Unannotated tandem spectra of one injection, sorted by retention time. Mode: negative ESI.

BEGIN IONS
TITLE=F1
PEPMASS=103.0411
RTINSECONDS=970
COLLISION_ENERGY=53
59.014 100
103.041 80
73.030 42
57.034 38
END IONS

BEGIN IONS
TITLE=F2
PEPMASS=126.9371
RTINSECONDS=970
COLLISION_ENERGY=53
82.947 100
115.233 38
95.107 34
101.318 34
76.370 33
88.165 32
56.049 30
59.871 27
END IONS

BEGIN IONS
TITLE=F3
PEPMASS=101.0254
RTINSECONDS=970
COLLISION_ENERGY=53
100.346 100
101.307 98
END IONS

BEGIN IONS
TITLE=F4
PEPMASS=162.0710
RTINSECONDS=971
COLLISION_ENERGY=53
99.055 100
162.071 61
100.058 33
99.060 32
72.034 28
67.033 25
END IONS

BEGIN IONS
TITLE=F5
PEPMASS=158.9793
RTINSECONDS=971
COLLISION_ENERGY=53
102.990 100
130.985 78
91.975 27
57.052 19
57.981 17
62.991 16
END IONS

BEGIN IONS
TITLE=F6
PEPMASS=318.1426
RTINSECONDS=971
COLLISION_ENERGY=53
266.068 100
225.045 86
163.074 85
288.883 79
159.148 69
80.002 62
END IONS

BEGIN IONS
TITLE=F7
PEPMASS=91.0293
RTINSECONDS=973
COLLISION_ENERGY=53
91.029 100
68.033 67
78.976 53
61.484 50
54.250 43
56.218 43
END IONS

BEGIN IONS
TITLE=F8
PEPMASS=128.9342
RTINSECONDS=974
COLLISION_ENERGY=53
84.944 100
123.544 61
104.543 57
73.886 57
70.369 55
END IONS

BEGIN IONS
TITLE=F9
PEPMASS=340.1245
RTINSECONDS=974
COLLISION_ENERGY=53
277.737 100
163.074 97
237.799 84
154.063 75
322.740 72
93.968 71
END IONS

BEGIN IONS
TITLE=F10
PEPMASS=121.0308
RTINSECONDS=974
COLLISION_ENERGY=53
121.031 100
118.410 23
53.742 21
55.420 20
74.611 20
54.501 20
116.710 20
61.424 17
END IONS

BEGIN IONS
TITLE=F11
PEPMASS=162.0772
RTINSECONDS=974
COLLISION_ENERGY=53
99.054 100
91.976 48
127.081 39
END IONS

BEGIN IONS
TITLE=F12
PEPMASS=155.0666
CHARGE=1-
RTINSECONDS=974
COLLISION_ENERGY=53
75.709 100
77.096 94
72.124 85
99.227 82
69.413 71
78.315 68
54.009 64
62.065 63
58.244 62
END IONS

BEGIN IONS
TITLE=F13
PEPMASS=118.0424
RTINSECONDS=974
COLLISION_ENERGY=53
59.091 100
END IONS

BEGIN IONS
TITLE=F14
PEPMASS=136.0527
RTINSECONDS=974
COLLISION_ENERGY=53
104.367 100
114.225 95
80.327 93
117.275 92
51.608 72
END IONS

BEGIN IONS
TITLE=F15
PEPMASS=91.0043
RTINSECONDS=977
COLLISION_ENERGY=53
63.759 100
END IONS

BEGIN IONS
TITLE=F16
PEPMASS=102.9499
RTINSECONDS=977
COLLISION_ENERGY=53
59.014 100
73.030 45
57.035 41
80.080 35
END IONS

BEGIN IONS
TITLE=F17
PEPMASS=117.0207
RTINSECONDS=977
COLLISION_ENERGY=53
99.927 100
73.030 60
73.941 30
END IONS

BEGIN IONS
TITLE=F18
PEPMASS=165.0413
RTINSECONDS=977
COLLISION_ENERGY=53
89.396 100
67.859 97
63.728 90
END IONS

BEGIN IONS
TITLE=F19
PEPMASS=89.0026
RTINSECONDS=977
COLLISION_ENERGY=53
71.014 100
87.010 54
END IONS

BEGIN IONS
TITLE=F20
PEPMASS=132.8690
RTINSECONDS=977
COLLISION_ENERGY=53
110.315 100
132.870 92
103.150 85
92.246 81
103.969 78
65.721 71
END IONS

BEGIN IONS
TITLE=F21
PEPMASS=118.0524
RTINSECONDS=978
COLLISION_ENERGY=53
68.098 100
74.025 87
68.011 87
105.128 85
END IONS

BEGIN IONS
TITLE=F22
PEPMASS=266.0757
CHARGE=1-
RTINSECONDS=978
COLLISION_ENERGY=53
222.982 100
154.063 93
91.973 87
98.789 80
72.228 76
68.757 68
53.645 63
END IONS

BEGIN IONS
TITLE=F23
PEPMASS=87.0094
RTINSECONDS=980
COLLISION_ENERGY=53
87.009 100
62.849 25
84.116 24
54.386 23
51.460 22
END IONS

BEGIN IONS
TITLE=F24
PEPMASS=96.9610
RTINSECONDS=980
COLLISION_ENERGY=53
96.961 100
79.958 26
78.960 4
52.920 1
END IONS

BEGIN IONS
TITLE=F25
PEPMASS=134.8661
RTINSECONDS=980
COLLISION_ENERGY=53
134.867 100
91.975 35
111.859 24
129.017 24
75.009 22
54.014 22
END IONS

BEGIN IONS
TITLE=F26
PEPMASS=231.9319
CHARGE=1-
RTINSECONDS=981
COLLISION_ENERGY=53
99.927 100
115.111 73
102.226 73
163.992 69
121.382 68
85.402 67
52.807 64
59.206 61
51.632 57
END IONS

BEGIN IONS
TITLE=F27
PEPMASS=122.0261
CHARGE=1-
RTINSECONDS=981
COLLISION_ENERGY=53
94.031 100
84.047 58
105.608 57
58.652 55
63.454 49
54.459 44
END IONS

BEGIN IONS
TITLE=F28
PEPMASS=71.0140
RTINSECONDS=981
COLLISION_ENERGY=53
71.014 100
51.793 31
END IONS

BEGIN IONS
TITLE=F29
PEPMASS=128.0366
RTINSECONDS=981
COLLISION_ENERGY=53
128.037 100
74.717 65
108.672 60
66.629 59
67.215 57
122.303 56
50.722 53
50.657 51
53.236 49
53.051 46
END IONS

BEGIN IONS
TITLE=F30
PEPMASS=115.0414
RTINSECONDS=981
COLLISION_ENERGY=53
91.974 100
95.473 84
113.100 83
78.780 78
78.576 70
81.090 69
61.104 66
52.380 66
59.510 65
END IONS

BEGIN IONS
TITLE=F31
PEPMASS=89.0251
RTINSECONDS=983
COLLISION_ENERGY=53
89.025 100
71.014 3
87.009 2
END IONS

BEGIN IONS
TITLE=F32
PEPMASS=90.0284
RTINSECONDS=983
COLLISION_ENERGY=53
90.028 100
74.938 4
61.995 4
72.018 4
END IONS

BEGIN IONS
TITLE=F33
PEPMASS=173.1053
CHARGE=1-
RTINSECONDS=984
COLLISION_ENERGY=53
131.084 100
154.948 8
173.105 5
149.105 3
END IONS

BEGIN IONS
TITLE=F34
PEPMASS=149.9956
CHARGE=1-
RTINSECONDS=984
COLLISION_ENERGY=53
84.386 100
56.078 77
END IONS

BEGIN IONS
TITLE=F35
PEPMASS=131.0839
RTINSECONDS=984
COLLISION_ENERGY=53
131.083 100
85.067 31
76.922 19
50.930 17
END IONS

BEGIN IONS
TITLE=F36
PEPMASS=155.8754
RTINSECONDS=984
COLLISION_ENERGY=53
57.976 100
155.876 28
91.976 18
59.936 14
END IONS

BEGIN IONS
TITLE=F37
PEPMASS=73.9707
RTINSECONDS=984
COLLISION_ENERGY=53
50.088 100
53.805 93
51.902 87
END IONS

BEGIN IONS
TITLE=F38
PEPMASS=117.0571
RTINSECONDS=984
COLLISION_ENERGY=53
99.927 100
117.057 31
91.976 29
82.933 27
58.073 23
END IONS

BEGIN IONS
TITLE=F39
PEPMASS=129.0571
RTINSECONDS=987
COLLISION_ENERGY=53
129.057 100
96.182 83
52.739 68
51.474 59
END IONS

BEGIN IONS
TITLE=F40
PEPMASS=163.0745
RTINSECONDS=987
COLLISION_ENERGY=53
163.075 100
100.058 85
145.052 47
125.059 37
END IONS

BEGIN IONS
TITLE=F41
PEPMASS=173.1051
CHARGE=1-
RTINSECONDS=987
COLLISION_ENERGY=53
61.988 100
132.088 94
131.084 37
91.975 10
142.000 6
89.025 5
END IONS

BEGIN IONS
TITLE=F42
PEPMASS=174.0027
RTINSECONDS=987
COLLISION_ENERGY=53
61.988 100
132.088 94
131.084 39
142.828 6
END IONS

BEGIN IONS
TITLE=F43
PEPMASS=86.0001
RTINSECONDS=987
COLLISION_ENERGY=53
86.000 100
65.555 49
57.169 47
60.531 38
END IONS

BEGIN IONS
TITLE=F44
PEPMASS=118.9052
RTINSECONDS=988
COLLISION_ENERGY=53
103.487 100
86.642 96
84.255 92
113.647 89
59.998 88
60.001 73
END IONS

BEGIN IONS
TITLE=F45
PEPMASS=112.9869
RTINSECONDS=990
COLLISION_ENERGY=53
68.996 100
75.742 26
91.974 25
96.527 25
83.784 25
94.289 23
108.735 23
END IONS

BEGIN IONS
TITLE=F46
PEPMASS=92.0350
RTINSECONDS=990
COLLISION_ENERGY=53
92.035 100
89.923 9
55.061 8
END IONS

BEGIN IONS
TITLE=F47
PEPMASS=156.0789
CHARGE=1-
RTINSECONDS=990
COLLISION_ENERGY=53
156.079 100
114.058 71
57.976 56
71.884 45
104.974 40
68.040 39
83.931 38
END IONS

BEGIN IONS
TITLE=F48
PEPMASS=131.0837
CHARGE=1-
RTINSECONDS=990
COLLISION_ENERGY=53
91.973 100
79.872 64
122.253 60
79.817 51
56.684 47
END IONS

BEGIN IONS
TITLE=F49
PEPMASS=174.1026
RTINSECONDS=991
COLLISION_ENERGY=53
132.088 100
131.084 40
61.988 12
157.083 5
END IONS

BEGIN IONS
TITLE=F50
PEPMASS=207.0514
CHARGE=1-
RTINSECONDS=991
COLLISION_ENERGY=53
199.108 100
END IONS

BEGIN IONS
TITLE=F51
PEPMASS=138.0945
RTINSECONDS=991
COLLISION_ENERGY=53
138.095 100
91.975 82
76.587 28
91.457 26
55.262 25
77.060 25
88.744 25
60.597 25
59.340 25
65.561 24
END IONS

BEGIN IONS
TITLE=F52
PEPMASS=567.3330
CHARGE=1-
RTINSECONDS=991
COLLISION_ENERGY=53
91.975 100
131.084 69
173.106 46
320.879 32
57.027 30
52.077 28
END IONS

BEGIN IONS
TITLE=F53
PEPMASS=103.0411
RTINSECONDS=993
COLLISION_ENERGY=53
59.014 100
103.041 50
73.030 22
93.694 21
59.876 20
84.205 19
END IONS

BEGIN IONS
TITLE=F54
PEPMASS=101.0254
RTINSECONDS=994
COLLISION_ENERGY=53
91.974 100
78.146 47
81.819 45
89.200 42
86.489 40
END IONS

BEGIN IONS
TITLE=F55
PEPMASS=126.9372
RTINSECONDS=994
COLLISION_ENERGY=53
82.946 100
117.752 75
73.267 75
84.563 74
73.210 68
63.666 61
62.571 57
END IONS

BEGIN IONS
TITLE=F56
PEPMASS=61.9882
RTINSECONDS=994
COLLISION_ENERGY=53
61.988 100
END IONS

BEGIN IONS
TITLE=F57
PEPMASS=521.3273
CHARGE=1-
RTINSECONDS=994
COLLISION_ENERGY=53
131.083 100
81.080 44
435.835 44
411.380 41
143.069 38
END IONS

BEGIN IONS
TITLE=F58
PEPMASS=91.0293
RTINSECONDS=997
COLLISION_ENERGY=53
91.030 100
66.195 33
82.549 32
54.739 29
59.899 27
67.265 25
65.117 25
54.077 25
END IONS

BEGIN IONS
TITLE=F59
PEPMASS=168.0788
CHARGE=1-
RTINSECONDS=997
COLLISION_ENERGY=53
152.057 100
98.531 65
151.573 64
80.493 56
END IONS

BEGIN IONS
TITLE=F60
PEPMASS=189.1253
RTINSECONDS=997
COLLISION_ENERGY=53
189.126 100
156.362 19
71.448 18
65.370 17
121.809 17
154.409 17
84.642 16
54.340 16
50.053 15
51.334 14
END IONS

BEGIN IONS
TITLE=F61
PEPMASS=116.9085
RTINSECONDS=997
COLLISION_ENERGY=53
99.927 100
59.860 59
53.347 46
73.030 44
51.365 40
52.870 38
END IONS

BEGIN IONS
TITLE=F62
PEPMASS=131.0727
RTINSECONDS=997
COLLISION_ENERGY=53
87.046 100
91.976 88
85.067 84
END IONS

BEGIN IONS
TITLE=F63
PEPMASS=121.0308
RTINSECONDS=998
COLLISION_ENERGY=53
121.031 100
100.019 23
93.948 23
61.053 19
52.993 16
END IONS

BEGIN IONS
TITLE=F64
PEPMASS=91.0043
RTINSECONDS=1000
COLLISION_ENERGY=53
61.776 100
84.834 90
51.323 89
END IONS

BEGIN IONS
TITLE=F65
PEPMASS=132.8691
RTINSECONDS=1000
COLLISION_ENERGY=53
132.869 100
100.212 36
100.205 31
60.322 30
82.192 29
89.473 27
56.482 26
65.627 25
52.506 25
END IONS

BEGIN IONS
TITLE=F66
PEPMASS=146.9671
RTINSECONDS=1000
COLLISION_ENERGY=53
61.988 100
91.975 14
102.950 12
120.938 11
116.046 10
END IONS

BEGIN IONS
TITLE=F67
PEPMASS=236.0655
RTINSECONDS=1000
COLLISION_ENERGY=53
168.079 100
121.361 21
80.656 20
97.323 20
73.729 20
52.916 18
END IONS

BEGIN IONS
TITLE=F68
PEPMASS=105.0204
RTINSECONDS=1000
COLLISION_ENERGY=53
91.973 100
91.788 89
94.266 81
75.401 79
55.770 70
59.919 69
54.982 68
END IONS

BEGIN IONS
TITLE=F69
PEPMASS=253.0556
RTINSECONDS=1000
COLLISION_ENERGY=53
61.988 100
157.170 14
67.897 12
54.990 10
END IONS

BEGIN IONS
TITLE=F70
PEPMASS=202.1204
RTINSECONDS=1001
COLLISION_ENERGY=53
202.120 100
63.686 61
54.932 53
61.335 50
56.308 47
END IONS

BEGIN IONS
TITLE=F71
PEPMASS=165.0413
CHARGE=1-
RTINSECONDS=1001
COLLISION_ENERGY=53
69.210 100
85.092 98
91.528 93
60.621 92
57.874 92
62.215 87
56.644 87
55.986 80
END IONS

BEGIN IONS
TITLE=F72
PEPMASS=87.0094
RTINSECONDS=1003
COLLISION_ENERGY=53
87.009 100
53.902 23
61.821 22
74.659 21
50.424 20
55.700 19
END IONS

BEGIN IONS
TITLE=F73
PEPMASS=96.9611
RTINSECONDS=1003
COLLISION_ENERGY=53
96.961 100
79.958 32
78.959 13
83.962 3
END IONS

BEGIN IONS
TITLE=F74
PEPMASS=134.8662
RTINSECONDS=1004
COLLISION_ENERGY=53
134.867 100
75.009 26
106.071 19
END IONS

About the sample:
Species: Rattus norvegicus
MS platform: Thermo Q Exactive Orbitrap
Run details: material: serum; treatment: vehicle (saline); time: 3 weeks treatment; health: chronic social isolation (depression model); group: Chronic social isolation; chromatography: HILIC; SeQuant ZIC-HILIC (150 x 2.1mm,5um)
Study: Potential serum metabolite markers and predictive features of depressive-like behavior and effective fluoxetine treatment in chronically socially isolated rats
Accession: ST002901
